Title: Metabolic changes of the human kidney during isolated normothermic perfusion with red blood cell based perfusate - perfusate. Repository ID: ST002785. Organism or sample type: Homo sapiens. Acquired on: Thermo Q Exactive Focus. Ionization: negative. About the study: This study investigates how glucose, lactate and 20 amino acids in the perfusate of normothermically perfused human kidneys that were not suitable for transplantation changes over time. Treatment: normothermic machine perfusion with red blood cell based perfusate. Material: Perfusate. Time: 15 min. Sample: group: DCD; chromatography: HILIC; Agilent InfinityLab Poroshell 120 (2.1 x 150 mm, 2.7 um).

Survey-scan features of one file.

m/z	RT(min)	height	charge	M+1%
583.173	11.11	5.0e4	-	-
338.518	11.11	3.2e4	-	-
393.662	11.12	6.3e4	2	45
465.995	11.12	6.3e4	-	-
122.033	11.12	5.8e4	-	-
503.535	11.14	3.6e4	-	-
75.009	11.14	3.2e4	-	-
125.986	11.14	3.2e4	-	-
173.904	11.14	3.1e4	-	-
219.087	11.14	3.1e4	-	-
244.001	11.14	6.6e4	-	-
159.114	11.14	6.5e4	-	-
96.986	11.14	3.1e4	-	-
476.083	11.15	8.1e4	-	-
98.967	11.15	5.8e4	-	-
147.030	11.15	1.6e5	-	-
343.066	11.15	1.3e5	-	-
273.073	11.15	1.2e5	1	13
159.066	11.15	1.0e5	-	-
487.128	11.15	9.8e4	-	-
186.077	11.15	9.6e4	-	-
338.016	11.15	7.5e4	-	-
391.057	11.15	6.9e4	-	-
393.043	11.15	6.3e4	-	-
77.298	11.15	5.4e4	-	-
503.035	11.15	5.3e4	-	-
411.033	11.15	5.1e4	-	-
681.047	11.15	3.3e4	-	-
505.039	11.15	3.3e4	-	-
508.086	11.15	3.2e4	-	-
687.140	11.16	2.3e5	1	25
247.093	11.16	1.8e5	-	-
92.034	11.16	1.7e5	-	-
472.573	11.16	1.7e5	2	41
721.066	11.16	1.7e5	1	25
165.009	11.16	1.5e5	2	24
337.019	11.16	9.5e4	-	-
201.025	11.16	9.0e4	-	-
643.089	11.16	7.5e4	-	-
340.021	11.16	7.2e4	2	37
169.976	11.16	7.1e4	-	-
212.005	11.16	4.7e4	-	-
315.254	11.16	4.2e4	-	-
663.059	11.16	3.5e4	-	-
515.031	11.16	3.1e4	-	-
164.510	11.16	1.5e5	-	-
147.066	11.16	1.2e5	-	-
425.017	11.16	1.1e5	-	-
205.072	11.16	8.3e4	-	-
311.019	11.16	7.1e4	-	-
88.040	11.16	7.1e4	-	-
369.060	11.16	6.7e4	-	-
377.025	11.16	5.6e4	-	-
203.104	11.16	5.3e4	-	-
265.148	11.16	3.9e4	-	-
339.015	11.16	3.6e4	-	-
989.095	11.16	3.4e4	-	-
217.003	11.17	2.1e5	-	-
321.041	11.17	8.2e4	2	37
646.256	11.17	5.1e4	-	-
122.033	11.17	5.0e4	-	-
331.528	11.17	4.7e4	-	-
486.061	11.17	4.5e4	-	-
600.138	11.17	3.2e4	-	-
161.045	11.18	2.2e5	-	-
157.021	11.18	1.2e5	-	-
119.070	11.18	4.8e4	-	-
308.552	11.18	3.8e4	-	-
315.057	11.19	6.1e4	-	-
263.114	11.19	3.1e4	-	-
308.054	11.19	1.1e5	-	-
165.515	11.19	4.6e4	-	-
187.072	11.19	4.5e4	-	-
140.986	11.20	4.5e4	-	-
122.032	11.20	4.2e4	-	-
249.098	11.20	3.1e4	-	-
334.027	11.20	1.2e5	-	-
504.994	11.20	5.7e4	-	-
119.001	11.20	4.6e4	-	-
366.985	11.20	4.6e4	-	-
637.591	11.20	4.4e4	-	-
96.986	11.20	3.3e4	-	-
946.144	11.21	4.2e4	-	-
168.006	11.22	6.0e4	-	-
285.041	11.22	3.2e4	-	-
164.067	11.22	6.3e4	-	-
119.069	11.22	5.2e4	-	-
143.071	11.23	7.4e4	-	-
290.947	11.23	6.7e4	-	-
98.967	11.23	4.7e4	-	-
163.954	11.23	4.6e4	-	-
638.095	11.24	4.7e4	-	-
661.069	11.24	4.2e4	-	-
659.568	11.24	4.0e4	-	-
99.007	11.25	1.9e5	-	-
131.035	11.25	1.8e5	-	-
130.948	11.25	1.4e5	-	-
328.875	11.25	4.1e4	-	-
122.033	11.26	3.9e4	-	-
114.934	11.27	3.4e4	-	-
